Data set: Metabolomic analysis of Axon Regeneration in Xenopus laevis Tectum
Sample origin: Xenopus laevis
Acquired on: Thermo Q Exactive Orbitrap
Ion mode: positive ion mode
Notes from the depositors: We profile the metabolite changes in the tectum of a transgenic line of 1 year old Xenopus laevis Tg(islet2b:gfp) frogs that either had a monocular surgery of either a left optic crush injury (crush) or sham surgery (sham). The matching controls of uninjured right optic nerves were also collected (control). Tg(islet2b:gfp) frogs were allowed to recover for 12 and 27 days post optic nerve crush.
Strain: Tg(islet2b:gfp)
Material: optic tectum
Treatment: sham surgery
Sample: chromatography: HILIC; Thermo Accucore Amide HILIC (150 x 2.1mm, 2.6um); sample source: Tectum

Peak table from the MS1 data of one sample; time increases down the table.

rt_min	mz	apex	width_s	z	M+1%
1.86	193.1809	2.1e5	6	-	-
1.86	144.1380	2.1e5	4	-	-
1.86	172.9794	2.0e5	5	-	-
1.86	105.1042	2.0e5	6	-	-
1.86	429.3713	2.0e5	4	-	-
1.86	439.2208	2.0e5	5	-	-
1.86	148.9930	2.0e5	4	-	-
1.86	414.2142	2.0e5	7	-	-
1.86	283.1743	2.0e5	4	-	-
1.86	416.2265	1.9e5	4	-	-
1.86	148.0965	1.9e5	4	-	-
1.86	454.3723	1.9e5	4	-	-
1.86	430.2421	1.9e5	4	-	-
1.86	108.0809	1.9e5	6	-	-
1.86	468.3879	1.9e5	4	-	-
1.86	384.3460	1.8e5	6	-	-
1.86	462.2965	1.8e5	5	-	-
1.86	498.3985	1.8e5	4	-	-
1.86	214.2160	1.8e5	7	-	-
1.86	625.3906	1.7e5	4	-	-
1.86	165.1383	1.7e5	9	-	-
1.86	763.3778	1.7e5	4	-	-
1.86	556.4404	1.7e5	4	-	-
1.86	570.4558	1.7e5	4	-	-
1.86	525.2866	1.7e5	4	-	-
1.86	405.0519	1.7e5	4	-	-
1.86	512.4141	1.7e5	4	-	-
1.86	457.2755	1.7e5	6	-	-
1.86	499.2207	1.7e5	4	-	-
1.86	680.4777	1.7e5	5	-	-
1.86	424.3619	1.6e5	4	-	-
1.86	453.1662	1.6e5	5	-	-
1.86	254.2835	1.6e5	5	-	-
1.86	387.0861	1.6e5	4	-	-
1.86	122.0964	1.6e5	4	-	-
1.86	155.1539	1.6e5	6	-	-
1.86	648.3780	1.6e5	4	-	-
1.86	479.3577	1.6e5	5	-	-
1.86	289.1403	1.6e5	4	-	-
1.86	460.3099	1.6e5	4	-	-
1.86	677.3219	1.6e5	6	-	-
1.86	358.3304	1.6e5	5	-	-
1.86	516.3877	1.5e5	4	-	-
1.86	230.2472	1.5e5	4	-	-
1.86	252.1434	1.5e5	4	-	-
1.86	614.4818	1.5e5	4	-	-
1.86	242.2470	1.5e5	6	-	-
1.86	145.1332	1.5e5	9	-	-
1.86	334.2860	1.5e5	4	-	-
1.86	443.3330	1.5e5	5	-	-
1.86	179.0633	1.5e5	5	-	-
1.86	276.2680	1.5e5	5	-	-
1.86	173.0780	1.5e5	4	-	-
1.86	440.3566	1.5e5	4	-	-
1.86	255.1558	1.4e5	6	-	-
1.86	380.3358	1.4e5	4	-	-
1.86	484.3830	1.4e5	4	-	-
1.86	342.1007	1.4e5	4	-	-
1.86	82.0530	1.4e5	4	-	-
1.86	615.3252	1.4e5	5	-	-
1.86	190.0857	1.4e5	5	-	-
1.86	472.3617	1.4e5	4	-	-
1.86	659.5812	1.4e5	5	-	-
1.86	222.1693	1.4e5	4	-	-
1.86	560.3255	1.4e5	4	-	-
1.86	362.3039	1.4e5	7	-	-
1.86	416.2840	1.4e5	4	-	-
1.86	277.0770	1.3e5	4	-	-
1.86	190.1069	1.3e5	5	-	-
1.86	240.9664	1.3e5	4	-	-
1.86	159.1124	1.3e5	6	-	-
1.86	169.1695	1.3e5	6	-	-
1.86	529.2705	1.3e5	8	-	-
1.86	386.2373	1.3e5	4	-	-
1.86	425.2860	1.3e5	5	-	-
1.86	137.0455	1.3e5	6	-	-
1.86	156.0418	1.3e5	4	-	-
1.86	410.3463	1.3e5	4	-	-
1.86	740.4333	1.3e5	4	-	-
1.86	506.3232	1.3e5	4	-	-
1.86	328.3197	1.3e5	5	-	-
1.86	141.1019	1.3e5	5	-	-
1.86	250.2006	1.3e5	4	-	-
1.86	97.0399	1.3e5	5	-	-
1.86	569.3129	1.3e5	4	-	-
1.86	90.0917	1.3e5	4	-	-
1.86	299.1201	1.2e5	4	-	-
1.86	830.5003	1.2e5	4	-	-
1.86	200.2367	1.2e5	6	-	-
1.86	213.1380	1.2e5	6	-	-
1.86	629.3135	1.2e5	4	-	-
1.86	303.1408	1.2e5	4	-	-
1.86	376.3563	1.2e5	7	-	-
1.86	796.5393	1.2e5	4	-	-
1.86	600.4658	1.2e5	4	-	-
1.86	155.1174	1.2e5	6	-	-
1.86	336.2733	1.2e5	4	-	-
1.86	328.1377	1.2e5	4	-	-
1.86	280.1900	1.2e5	6	-	-
1.86	366.3202	1.2e5	4	-	-
